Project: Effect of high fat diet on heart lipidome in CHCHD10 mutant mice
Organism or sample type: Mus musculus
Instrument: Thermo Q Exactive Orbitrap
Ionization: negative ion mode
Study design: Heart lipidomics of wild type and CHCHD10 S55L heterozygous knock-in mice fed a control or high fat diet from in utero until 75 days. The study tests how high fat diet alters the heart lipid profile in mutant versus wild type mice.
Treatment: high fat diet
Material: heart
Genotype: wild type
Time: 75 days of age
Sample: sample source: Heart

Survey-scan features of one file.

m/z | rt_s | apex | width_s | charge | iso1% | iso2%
614.3467 | 343 | 6.0e6 | 8 | 1 | 35 | 8
476.2784 | 344 | 7.4e6 | 8 | 1 | 26 | 4
509.2884 | 344 | 4.2e6 | 8 | 1 | 26 | 5
483.2731 | 349 | 1.5e7 | 7 | 1 | 24 | 5
551.2607 | 349 | 8.7e5 | 7 | 1 | 27 | 5
526.2943 | 354 | 8.4e6 | 8 | 1 | 30 | 6
540.3312 | 357 | 7.1e6 | 7 | 1 | 29 | 5
535.3047 | 357 | 8.1e5 | 7 | 1 | 29 | 6
616.3626 | 361 | 2.2e6 | 7 | 1 | 35 | 8
489.2780 | 361 | 1.1e6 | 8 | 1 | 31 | 7
634.3341 | 365 | 1.6e6 | 6 | 1 | 30 | 7
573.3901 | 365 | 1.4e6 | 8 | 1 | 32 | -
583.3365 | 365 | 1.0e6 | 6 | 1 | 27 | 5
566.3463 | 367 | 2.3e7 | 8 | 1 | 31 | 6
506.3249 | 367 | 7.5e5 | 8 | 1 | 28 | -
1061.6792 | 369 | 1.7e6 | 7 | 1 | 58 | 17
460.2833 | 369 | 1.4e6 | 8 | 1 | 25 | 4
452.2783 | 370 | 1.1e6 | 8 | 1 | 26 | -
592.3029 | 370 | 7.8e5 | 12 | - | - | -
540.3306 | 371 | 1.4e8 | 8 | 1 | 28 | 5
1035.6634 | 371 | 8.0e6 | 7 | 1 | 57 | 18
480.3095 | 371 | 6.1e6 | 8 | 1 | 24 | 4
557.3205 | 371 | 2.6e6 | 10 | 1 | 31 | 7
1530.9944 | 371 | 1.1e6 | 7 | 1 | 93 | 40
608.3182 | 372 | 3.7e6 | 10 | 1 | 28 | 7
1103.6502 | 372 | 1.5e6 | 8 | 1 | 55 | 22
528.3097 | 374 | 2.5e6 | 8 | 1 | 28 | 54
1068.7225 | 377 | 1.1e6 | 7 | 1 | 62 | 22
573.3900 | 378 | 3.0e7 | 8 | 1 | 31 | 6
485.3377 | 378 | 6.2e6 | 7 | 1 | 23 | 4
572.3839 | 378 | 2.0e6 | 8 | - | - | -
641.3778 | 378 | 1.5e6 | 8 | 1 | 32 | 6
513.3688 | 378 | 9.4e5 | 8 | 1 | 49 | 11
590.3804 | 378 | 8.8e5 | 8 | 1 | 27 | 7
566.3464 | 379 | 2.9e7 | 9 | 1 | 30 | 6
478.2938 | 379 | 2.2e6 | 8 | 1 | 27 | -
592.3620 | 379 | 1.7e6 | 8 | 1 | 35 | 6
506.3250 | 379 | 1.0e6 | 9 | 1 | 32 | 6
1094.7386 | 379 | 1.0e6 | 7 | 1 | 68 | 24
634.3339 | 380 | 1.4e6 | 10 | 1 | 28 | 8
583.3361 | 380 | 8.5e5 | 10 | 1 | 33 | -
973.6266 | 383 | 9.5e5 | 6 | 1 | 50 | 18
452.2784 | 384 | 2.4e7 | 8 | 1 | 24 | 4
520.2657 | 384 | 1.4e6 | 8 | 1 | 23 | 6
619.3190 | 385 | 9.9e5 | 12 | 1 | 34 | -
485.3377 | 391 | 4.0e7 | 8 | 1 | 25 | 4
484.3315 | 391 | 2.4e6 | 8 | - | - | -
553.3254 | 391 | 2.1e6 | 8 | 1 | 28 | 5
489.2772 | 391 | 1.9e6 | 7 | 1 | 32 | 5
971.6833 | 391 | 1.3e6 | 6 | 1 | 50 | 20
570.3160 | 391 | 8.9e5 | 7 | 1 | 27 | 5
964.6387 | 392 | 1.9e6 | 6 | 1 | 50 | 17
478.2939 | 393 | 3.3e7 | 8 | 1 | 27 | 4
546.2815 | 393 | 1.8e6 | 10 | 1 | 28 | 5
957.5939 | 393 | 9.4e5 | 7 | 1 | 43 | 12
592.3621 | 393 | 9.3e5 | 9 | 1 | 32 | 9
599.3203 | 397 | 3.5e7 | 8 | 1 | 30 | 6
524.3356 | 397 | 5.4e6 | 8 | 1 | 29 | 5
667.3081 | 398 | 1.1e6 | 8 | 1 | 33 | 8
524.2999 | 401 | 1.4e6 | 9 | 1 | 27 | 4
698.2871 | 401 | 1.3e6 | 8 | 1 | 39 | 8
390.2688 | 406 | 9.0e5 | 7 | 1 | 22 | 4
526.3522 | 406 | 8.2e5 | 8 | 1 | 26 | 5
554.3469 | 407 | 1.2e6 | 8 | 1 | 30 | 5
436.2836 | 415 | 1.5e7 | 8 | 1 | 23 | 4
511.3043 | 415 | 4.2e6 | 7 | 1 | 25 | 5
504.2714 | 415 | 1.4e6 | 8 | 1 | 26 | 5
462.2998 | 424 | 7.6e6 | 8 | 1 | 27 | 4
530.2870 | 424 | 8.0e5 | 8 | 1 | 26 | 6
568.3630 | 431 | 2.5e6 | 10 | 1 | 31 | 7
297.2434 | 447 | 1.4e6 | 8 | 1 | 22 | -
1159.7129 | 448 | 1.6e6 | 10 | 1 | 63 | 24
568.3619 | 449 | 1.3e8 | 10 | 1 | 31 | 6
1091.7256 | 449 | 7.4e6 | 8 | 1 | 61 | 20
480.3094 | 449 | 5.4e6 | 8 | 1 | 25 | 5
508.3405 | 449 | 4.4e6 | 9 | 1 | 27 | 6
636.3495 | 451 | 4.4e6 | 14 | 1 | 33 | 6
585.3519 | 451 | 2.6e6 | 14 | 1 | 32 | -
558.3332 | 451 | 1.6e6 | 12 | 1 | 29 | 28
620.3340 | 451 | 9.1e5 | 15 | - | - | -
704.3370 | 455 | 8.0e5 | 17 | 1 | 30 | -
647.3502 | 456 | 1.1e6 | 13 | 1 | 33 | 9
485.0689 | 458 | 1.8e6 | 9 | 1 | 23 | 10
557.1086 | 458 | 8.3e5 | 9 | 1 | 35 | 16
1003.6735 | 466 | 8.8e5 | 12 | 1 | 53 | 22
480.3094 | 469 | 1.3e8 | 9 | 1 | 26 | 4
961.6265 | 469 | 1.2e7 | 8 | 1 | 52 | 16
548.2970 | 470 | 4.8e6 | 14 | 1 | 28 | 6
983.6084 | 470 | 3.2e6 | 10 | 1 | 54 | -
565.2876 | 470 | 1.9e6 | 15 | 1 | 24 | 6
578.2870 | 470 | 1.0e6 | 13 | - | - | -
616.2845 | 473 | 9.9e5 | 16 | 1 | 29 | 7
327.2330 | 477 | 3.2e6 | 8 | 1 | 24 | 3
649.3670 | 486 | 1.0e6 | 10 | 1 | 35 | 8
602.3488 | 503 | 1.0e6 | 11 | 1 | 34 | 7
303.2331 | 504 | 3.4e6 | 10 | 1 | 21 | 2
464.3147 | 510 | 1.9e7 | 8 | 1 | 26 | 4
532.3023 | 510 | 1.9e6 | 11 | 1 | 30 | 4
549.2930 | 510 | 8.4e5 | 10 | 1 | 26 | 5
311.1691 | 527 | 7.9e5 | 10 | 1 | 18 | 6
325.1846 | 527 | 7.5e5 | 10 | 1 | 20 | 4
279.2332 | 529 | 9.2e5 | 11 | 1 | 21 | 2
923.5074 | 555 | 1.2e6 | 10 | 1 | 49 | 15
465.3045 | 559 | 9.8e6 | 10 | 1 | 31 | 3
550.2826 | 559 | 1.0e6 | 10 | 1 | 32 | 5
533.2921 | 559 | 1.0e6 | 10 | 1 | 29 | 4
923.5074 | 571 | 3.5e6 | 10 | 1 | 52 | 15
923.5069 | 590 | 5.9e6 | 10 | 1 | 53 | 15
945.4885 | 590 | 1.3e6 | 10 | 1 | 48 | 14
492.3467 | 629 | 1.2e6 | 11 | 1 | 30 | 5
632.3962 | 653 | 1.0e6 | 10 | 1 | 34 | 8
923.5076 | 689 | 1.9e6 | 11 | 1 | 50 | 17
769.5043 | 739 | 7.5e5 | 11 | 1 | 46 | 13
830.4997 | 754 | 9.8e5 | 13 | 1 | 53 | 14
881.5203 | 765 | 9.9e5 | 11 | 1 | 52 | 15
822.5307 | 813 | 1.0e6 | 13 | 1 | 50 | -
898.5612 | 820 | 2.7e6 | 12 | 1 | 58 | 18
824.5453 | 820 | 1.1e6 | 12 | 1 | 50 | 14
901.5446 | 826 | 1.1e6 | 12 | 1 | 57 | 16
881.5192 | 827 | 3.2e6 | 11 | 1 | 59 | 21
769.5030 | 827 | 1.3e6 | 12 | 1 | 44 | -
848.5455 | 836 | 1.4e6 | 25 | 1 | 53 | 16
771.5185 | 842 | 2.0e6 | 16 | 1 | 49 | 13
806.4981 | 849 | 8.5e5 | 13 | 1 | 53 | 19
745.5499 | 850 | 1.0e6 | 13 | 1 | 47 | 13
874.5600 | 855 | 6.7e7 | 13 | 1 | 55 | 17
942.5471 | 855 | 4.3e6 | 17 | 1 | 56 | 20
891.5499 | 855 | 2.4e6 | 19 | 1 | 49 | 17
864.5320 | 856 | 1.1e6 | 16 | 1 | 56 | 39
832.5133 | 858 | 1.1e6 | 15 | - | - | -
1010.5347 | 858 | 7.4e5 | 21 | - | - | -
824.5448 | 864 | 1.4e6 | 22 | 1 | 51 | 15
857.5184 | 865 | 1.9e7 | 12 | 1 | 52 | 16
925.5058 | 865 | 1.3e6 | 12 | 1 | 47 | 15
810.5079 | 869 | 1.7e6 | 12 | 1 | 54 | 15
883.5339 | 873 | 2.6e7 | 13 | 1 | 52 | 16
760.4921 | 874 | 2.4e6 | 13 | 1 | 48 | 14
951.5214 | 874 | 1.8e6 | 14 | 1 | 58 | 20
848.5448 | 874 | 1.0e6 | 12 | 1 | 47 | -
774.5291 | 877 | 1.4e6 | 13 | 1 | 45 | 12
836.5469 | 886 | 8.8e5 | 13 | 1 | 53 | 16
833.5187 | 889 | 7.1e6 | 12 | 1 | 49 | 16
900.5760 | 890 | 8.6e5 | 13 | 1 | 59 | 15
850.5601 | 893 | 3.9e7 | 13 | 1 | 52 | 15
840.5316 | 893 | 7.9e5 | 13 | 1 | 53 | 44
918.5473 | 894 | 3.1e6 | 14 | 1 | 61 | 19
867.5499 | 894 | 1.6e6 | 14 | 1 | 50 | 12
808.5133 | 897 | 1.2e6 | 14 | 1 | 49 | -
859.5334 | 900 | 9.7e6 | 14 | 1 | 50 | 16
876.5754 | 901 | 4.5e6 | 13 | 1 | 54 | 17
800.5446 | 905 | 1.9e6 | 29 | 1 | 52 | -
786.5077 | 906 | 4.2e7 | 13 | 1 | 51 | 14
854.4951 | 906 | 3.2e6 | 14 | 1 | 48 | 17
769.5026 | 906 | 1.5e6 | 12 | 1 | 47 | 11
824.5448 | 906 | 1.1e6 | 16 | 1 | 47 | -
871.4850 | 906 | 1.0e6 | 15 | 1 | 45 | 11
733.5501 | 909 | 1.9e6 | 13 | 1 | 43 | 12
790.5012 | 909 | 1.2e6 | 13 | 1 | 48 | 17
922.4828 | 909 | 7.9e5 | 15 | - | - | -
736.4923 | 916 | 1.4e6 | 13 | 1 | 47 | 12
894.5475 | 921 | 2.4e6 | 15 | 1 | 50 | 61
843.5500 | 921 | 1.4e6 | 15 | 1 | 46 | 14
826.5605 | 922 | 2.6e7 | 13 | 1 | 54 | 89
760.4919 | 928 | 7.3e5 | 14 | - | - | -
745.5025 | 932 | 2.8e7 | 12 | 1 | 44 | 12
813.4904 | 933 | 1.9e6 | 12 | 1 | 46 | 14
830.4806 | 933 | 7.9e5 | 12 | 1 | 47 | 13
763.5605 | 933 | 7.7e5 | 12 | 1 | 46 | 12
885.5499 | 935 | 1.4e6 | 14 | 1 | 56 | 17
1195.7314 | 936 | 7.7e5 | 14 | 1 | 64 | 24
871.5338 | 940 | 2.1e6 | 13 | 1 | 50 | 15
771.5177 | 942 | 2.7e6 | 14 | 1 | 47 | -
812.5228 | 942 | 1.5e6 | 12 | 1 | 47 | 15
1179.7364 | 943 | 4.7e6 | 12 | 1 | 68 | 26
762.5075 | 946 | 1.6e7 | 12 | 1 | 48 | 14
830.4961 | 946 | 1.4e6 | 12 | 1 | 50 | 15
775.5211 | 946 | 9.3e5 | 11 | 1 | 52 | 18
753.5414 | 947 | 1.5e7 | 13 | 1 | 42 | 11
752.5355 | 947 | 9.4e5 | 13 | - | - | -
944.5629 | 950 | 9.1e5 | 8 | 1 | 67 | 19
788.5216 | 951 | 3.9e6 | 10 | 1 | 51 | -
773.5331 | 951 | 2.9e6 | 13 | 1 | 46 | -
774.5067 | 951 | 8.2e5 | 15 | - | - | -
867.5498 | 956 | 2.0e6 | 28 | 1 | 57 | -
212.6424 | 960 | 8.7e5 | 14 | - | - | -
790.5376 | 961 | 3.0e6 | 13 | 1 | 53 | 11
840.5319 | 961 | 2.4e6 | 16 | 1 | 50 | 48
850.6451 | 961 | 2.3e6 | 13 | 1 | 58 | 16
850.6270 | 961 | 2.0e6 | 11 | 1 | 52 | -
850.6695 | 961 | 7.9e5 | 14 | 1 | 53 | -
850.5601 | 963 | 3.4e8 | 14 | 1 | 53 | 16
918.5473 | 963 | 4.2e6 | 26 | 1 | 53 | 19
740.5460 | 964 | 2.4e7 | 11 | 1 | 42 | 10
1546.1050 | 964 | 1.0e6 | 10 | 1 | 83 | 50
739.5402 | 965 | 1.6e6 | 11 | - | - | -
885.5492 | 968 | 1.1e6 | 20 | 1 | 54 | -
876.5753 | 971 | 2.7e7 | 13 | 1 | 56 | 17
909.5494 | 972 | 2.1e7 | 10 | 1 | 55 | 18
738.5079 | 972 | 6.1e6 | 12 | 1 | 43 | 11
944.5629 | 972 | 1.0e6 | 12 | 1 | 62 | 24
770.5126 | 976 | 1.2e7 | 12 | 1 | 53 | 15
750.5283 | 981 | 5.2e6 | 12 | 1 | 43 | 12
747.5658 | 984 | 5.5e7 | 12 | 1 | 45 | 12
815.5534 | 984 | 2.9e6 | 10 | 1 | 52 | 13
764.5553 | 984 | 1.9e6 | 9 | 1 | 44 | 11
1450.1323 | 984 | 1.0e6 | 9 | 1 | 92 | 43
737.5372 | 984 | 8.6e5 | 12 | 1 | 47 | -
687.5396 | 985 | 1.6e6 | 9 | 1 | 31 | 11
902.5914 | 985 | 1.6e6 | 9 | 1 | 59 | 19
1537.0944 | 987 | 1.7e6 | 7 | 1 | 100 | 50
856.5102 | 988 | 2.9e6 | 9 | 1 | 51 | 16
834.5287 | 989 | 1.3e8 | 11 | 1 | 53 | 15
776.5448 | 992 | 4.5e6 | 15 | 1 | 46 | 13
834.4463 | 992 | 8.2e5 | 10 | 1 | 63 | -
1529.1255 | 992 | 7.6e5 | 8 | 1 | 80 | 43
782.6378 | 993 | 1.1e7 | 11 | 1 | 47 | 12
744.4974 | 993 | 8.1e5 | 11 | - | - | -
826.4965 | 994 | 1.2e6 | 7 | - | - | -
894.5472 | 995 | 3.1e6 | 10 | 1 | 57 | 19
766.5376 | 995 | 2.6e6 | 10 | - | - | -
816.5320 | 995 | 1.9e6 | 10 | 1 | 54 | 51
843.5488 | 995 | 1.7e6 | 15 | 1 | 55 | 15
826.5605 | 996 | 2.6e8 | 13 | 1 | 51 | 15
827.4819 | 996 | 8.1e5 | 6 | 1 | 31 | -
206.6426 | 996 | 7.9e5 | 9 | - | - | -
767.5412 | 999 | 1.3e6 | 11 | 1 | 35 | -
792.5559 | 1000 | 7.7e5 | 10 | - | - | -
773.5815 | 1001 | 2.6e6 | 11 | 1 | 46 | 19
821.5356 | 1002 | 9.3e5 | 10 | 1 | 44 | -
885.5494 | 1003 | 4.2e8 | 13 | 1 | 52 | 16
852.5756 | 1003 | 9.3e7 | 13 | 1 | 53 | 15
1544.0689 | 1003 | 2.5e6 | 10 | 1 | 83 | -
953.5361 | 1003 | 2.1e6 | 14 | 1 | 53 | 19
221.3898 | 1003 | 1.2e6 | 10 | - | - | -
920.5659 | 1003 | 8.4e5 | 14 | 1 | 51 | -
793.5548 | 1003 | 8.1e5 | 6 | - | - | -
885.6208 | 1006 | 1.3e6 | 11 | 1 | 65 | -
762.5076 | 1008 | 2.1e8 | 11 | 1 | 48 | 13
911.5649 | 1008 | 1.2e7 | 10 | 1 | 55 | 17
1526.0207 | 1008 | 3.5e6 | 9 | 1 | 123 | 62
1570.0824 | 1008 | 2.7e6 | 11 | 1 | 109 | -
830.4963 | 1008 | 2.2e6 | 10 | 1 | 47 | 19
880.5986 | 1008 | 7.8e5 | 17 | - | - | -
1552.0357 | 1012 | 4.0e6 | 7 | 1 | 91 | 42
746.5130 | 1012 | 2.0e6 | 10 | - | - | -
856.5111 | 1012 | 1.9e6 | 11 | 1 | 60 | 21
1596.0993 | 1012 | 8.8e5 | 8 | 1 | 86 | 42
788.5235 | 1014 | 1.8e8 | 10 | 1 | 49 | 14
1578.0533 | 1014 | 2.5e6 | 8 | 1 | 89 | 58
1520.0684 | 1015 | 2.4e6 | 8 | 1 | 92 | 46
1546.0837 | 1016 | 7.2e6 | 8 | 1 | 100 | 42
1592.1259 | 1016 | 1.5e6 | 9 | 1 | 98 | -
834.5648 | 1017 | 4.2e7 | 11 | 1 | 51 | 15
792.5320 | 1017 | 2.0e6 | 14 | 1 | 46 | 33
743.5422 | 1017 | 1.3e6 | 10 | 1 | 42 | -
585.3283 | 1017 | 8.7e5 | 11 | 1 | 39 | -
802.5602 | 1018 | 2.4e8 | 11 | 1 | 49 | 14
1560.1213 | 1018 | 5.7e6 | 8 | 1 | 94 | 47
870.5475 | 1018 | 2.7e6 | 14 | 1 | 47 | 13
819.5505 | 1019 | 1.4e6 | 18 | 1 | 56 | -
742.5379 | 1020 | 2.1e6 | 13 | - | - | -
721.5027 | 1020 | 1.6e6 | 11 | 1 | 51 | 16
1568.0885 | 1022 | 9.6e5 | 9 | 1 | 84 | -
861.5492 | 1023 | 4.7e7 | 11 | 1 | 51 | 14
810.5288 | 1023 | 3.3e7 | 14 | 1 | 52 | 14
1586.1360 | 1023 | 3.1e6 | 8 | 1 | 81 | 38
1505.0782 | 1023 | 2.0e6 | 9 | 1 | 94 | 36
747.5182 | 1024 | 1.0e8 | 13 | 1 | 44 | 11
860.5807 | 1024 | 4.6e6 | 13 | - | - | -
1496.0420 | 1024 | 1.2e6 | 9 | 1 | 79 | 42
828.5759 | 1026 | 1.1e8 | 13 | 1 | 51 | 14
836.5431 | 1026 | 9.0e6 | 14 | 1 | 52 | 15
864.5769 | 1026 | 3.2e6 | 10 | 1 | 58 | 20
1531.0932 | 1026 | 1.4e6 | 9 | 1 | 106 | 47
818.5469 | 1026 | 9.2e5 | 11 | - | - | -
815.5051 | 1026 | 9.1e5 | 14 | 1 | 43 | 16
896.5633 | 1027 | 1.9e6 | 14 | 1 | 50 | 18
768.5538 | 1027 | 9.6e5 | 13 | - | - | -
814.5392 | 1030 | 3.6e6 | 11 | 1 | 50 | 17
824.5447 | 1030 | 1.2e6 | 15 | 1 | 56 | -
845.5662 | 1030 | 9.3e5 | 14 | 1 | 55 | 13
749.5805 | 1034 | 4.3e6 | 10 | 1 | 47 | 13
797.5341 | 1034 | 3.9e6 | 10 | 1 | 52 | -
806.4957 | 1037 | 1.5e6 | 9 | 1 | 46 | 20
738.5083 | 1038 | 6.2e7 | 10 | 1 | 46 | 12
836.5807 | 1039 | 1.8e7 | 11 | 1 | 55 | 16
818.5342 | 1039 | 2.9e6 | 13 | 1 | 53 | -
786.5290 | 1040 | 9.8e6 | 13 | 1 | 49 | -
920.5640 | 1040 | 1.1e6 | 15 | 1 | 53 | 28
1547.0877 | 1040 | 9.5e5 | 8 | - | - | -
862.5963 | 1041 | 3.1e6 | 11 | 1 | 58 | 15
1504.0370 | 1041 | 1.2e6 | 8 | 1 | 101 | 51
852.5758 | 1042 | 5.8e7 | 13 | 1 | 54 | 22
1572.0995 | 1043 | 2.1e6 | 9 | 1 | 84 | 53
764.5236 | 1045 | 1.4e8 | 11 | 1 | 49 | 13
1530.0520 | 1045 | 1.9e6 | 9 | 1 | 112 | 61
797.6043 | 1046 | 1.5e7 | 11 | 1 | 46 | 13
832.5115 | 1046 | 2.3e6 | 14 | 1 | 51 | -
1548.0957 | 1046 | 1.2e6 | 14 | 1 | 81 | 38
911.5654 | 1047 | 3.2e6 | 11 | 1 | 53 | 19
761.5820 | 1047 | 3.2e6 | 10 | 1 | 45 | 11
796.5977 | 1047 | 9.0e5 | 13 | - | - | -
878.5915 | 1048 | 4.9e6 | 22 | 1 | 55 | 17
887.5651 | 1049 | 3.7e7 | 11 | 1 | 53 | 15
790.5373 | 1049 | 9.5e6 | 13 | 1 | 51 | 14
810.5653 | 1050 | 3.0e7 | 11 | 1 | 50 | 13
1223.7626 | 1053 | 1.4e6 | 10 | 1 | 77 | 28
776.5465 | 1053 | 8.1e5 | 9 | 1 | 22 | -
837.5843 | 1054 | 9.5e6 | 10 | - | - | -
840.5760 | 1054 | 5.5e6 | 9 | 1 | 51 | 16
1207.7681 | 1056 | 8.3e6 | 10 | 1 | 65 | 25
899.5651 | 1056 | 1.1e6 | 10 | 1 | 57 | -
714.5081 | 1058 | 2.7e7 | 11 | 1 | 44 | 10
866.5922 | 1058 | 9.5e5 | 13 | 1 | 53 | 16
746.5681 | 1060 | 1.4e6 | 11 | 1 | 45 | -
1462.0276 | 1061 | 1.6e6 | 8 | 1 | 91 | 47
746.5134 | 1062 | 3.4e8 | 10 | 1 | 50 | 13
1494.0323 | 1062 | 1.4e7 | 8 | 1 | 91 | 51
814.5008 | 1062 | 4.5e6 | 13 | 1 | 50 | 14
809.5085 | 1062 | 1.0e6 | 13 | - | - | -
1512.0431 | 1062 | 7.4e5 | 11 | 1 | 93 | -
776.5219 | 1063 | 6.3e6 | 11 | 1 | 54 | 16
1488.0426 | 1064 | 2.1e6 | 9 | 1 | 95 | 46
580.4947 | 1064 | 1.3e6 | 9 | 1 | 46 | -
1584.0608 | 1064 | 8.1e5 | 8 | 1 | 88 | 53
740.5244 | 1065 | 2.7e7 | 11 | 1 | 45 | 12
836.5448 | 1065 | 2.6e7 | 13 | 1 | 52 | 16
1520.0478 | 1065 | 6.2e6 | 8 | 1 | 108 | 58
812.5447 | 1068 | 7.2e6 | 11 | 1 | 55 | 17
918.5868 | 1068 | 1.4e6 | 10 | 1 | 65 | 22
1514.0555 | 1068 | 1.0e6 | 10 | 1 | 86 | -
772.5286 | 1069 | 1.5e8 | 10 | 1 | 52 | 15
840.5161 | 1069 | 2.9e6 | 9 | 1 | 45 | 16
1546.0631 | 1069 | 2.7e6 | 8 | 1 | 119 | 57
812.5815 | 1070 | 6.8e6 | 9 | 1 | 49 | 15
786.5650 | 1071 | 5.4e6 | 8 | 1 | 53 | 14
838.5965 | 1072 | 9.6e6 | 9 | 1 | 52 | 15
816.5773 | 1072 | 3.2e6 | 8 | 1 | 57 | -
1580.1049 | 1072 | 1.2e6 | 10 | 1 | 93 | 84
761.5337 | 1073 | 2.5e6 | 11 | 1 | 36 | 12
854.5922 | 1074 | 2.9e7 | 11 | 1 | 52 | 16
904.6073 | 1074 | 1.1e6 | 10 | 1 | 61 | -
913.5813 | 1077 | 5.1e6 | 13 | 1 | 63 | 19
946.5793 | 1077 | 4.2e6 | 17 | 1 | 62 | -
818.5702 | 1077 | 3.2e6 | 11 | 1 | 55 | 19
878.5921 | 1078 | 4.2e8 | 11 | 1 | 55 | 17
219.6506 | 1078 | 1.1e6 | 11 | - | - | -
868.5640 | 1079 | 2.9e6 | 13 | 1 | 68 | 46
895.5811 | 1079 | 2.7e6 | 17 | 1 | 50 | 17
1598.1144 | 1079 | 1.5e6 | 9 | 1 | 108 | -
799.5486 | 1079 | 1.4e6 | 14 | 1 | 50 | -
764.5237 | 1080 | 4.1e7 | 11 | 1 | 49 | 16
887.5648 | 1080 | 6.3e6 | 11 | 1 | 49 | 19
798.5438 | 1080 | 1.1e6 | 11 | - | - | -
922.5807 | 1081 | 1.1e6 | 15 | 1 | 67 | 21
790.5392 | 1085 | 4.3e7 | 10 | 1 | 52 | 14
709.5521 | 1085 | 2.2e7 | 10 | 1 | 40 | 10
708.5457 | 1085 | 1.6e6 | 9 | - | - | -
1543.1444 | 1085 | 9.0e5 | 9 | 1 | 99 | 51
858.5272 | 1086 | 8.1e5 | 9 | 1 | 53 | -
767.5405 | 1087 | 1.5e6 | 21 | 1 | 29 | -
836.5817 | 1088 | 5.4e6 | 9 | 1 | 52 | -
1556.1057 | 1088 | 1.2e6 | 7 | 1 | 112 | 55
788.5814 | 1089 | 2.0e6 | 9 | 1 | 52 | -
814.5967 | 1089 | 9.5e5 | 11 | 1 | 67 | -
722.5134 | 1090 | 9.5e7 | 9 | 1 | 47 | 12
752.5232 | 1090 | 4.2e6 | 10 | 1 | 52 | 15
790.5029 | 1090 | 1.9e6 | 7 | 1 | 38 | 9
1446.0330 | 1090 | 1.2e6 | 6 | 1 | 82 | 50
760.5289 | 1092 | 1.4e6 | 11 | - | - | -
1456.0746 | 1092 | 1.3e6 | 8 | 1 | 109 | 50
894.5865 | 1092 | 8.2e5 | 9 | - | - | -
1472.0487 | 1093 | 9.5e5 | 8 | 1 | 111 | 58
838.5599 | 1094 | 1.4e7 | 11 | 1 | 49 | 15
846.5478 | 1094 | 1.2e6 | 10 | 1 | 52 | -
1512.1209 | 1094 | 9.1e5 | 8 | 1 | 94 | 39
748.5288 | 1095 | 9.7e7 | 10 | 1 | 49 | 13
778.5608 | 1095 | 9.1e7 | 10 | 1 | 47 | 12
1538.1353 | 1095 | 3.8e6 | 7 | 1 | 96 | 52
1482.0897 | 1095 | 3.5e6 | 9 | 1 | 96 | 46
816.5165 | 1095 | 1.2e6 | 9 | 1 | 40 | 16
1498.0638 | 1095 | 9.4e5 | 8 | 1 | 91 | 54
718.5380 | 1095 | 9.0e5 | 9 | 1 | 49 | -
592.5287 | 1097 | 4.5e6 | 8 | 1 | 34 | 7
1508.1053 | 1097 | 3.9e6 | 8 | 1 | 103 | 38
872.5619 | 1097 | 3.1e6 | 8 | 1 | 51 | 15
794.5465 | 1097 | 2.0e6 | 9 | 1 | 73 | 53
804.5764 | 1099 | 3.5e8 | 9 | 1 | 48 | 14
775.5974 | 1099 | 5.1e7 | 9 | 1 | 47 | 12
1564.1526 | 1099 | 1.1e7 | 7 | 1 | 104 | 52
1279.0680 | 1099 | 3.3e6 | 7 | 1 | 76 | 32
1535.1834 | 1099 | 3.0e6 | 6 | 1 | 101 | 43
565.5096 | 1099 | 2.8e6 | 7 | 1 | 34 | 35
863.5650 | 1099 | 2.7e6 | 10 | 1 | 59 | 18
643.5261 | 1099 | 2.4e6 | 8 | 1 | 26 | -
821.5661 | 1099 | 1.9e6 | 9 | 1 | 48 | 19
1588.1490 | 1099 | 1.3e6 | 7 | 1 | 97 | 102
715.5729 | 1099 | 1.3e6 | 10 | 1 | 33 | -
1253.0524 | 1099 | 1.2e6 | 8 | 1 | 84 | 49
201.1466 | 1099 | 7.9e5 | 9 | - | - | -
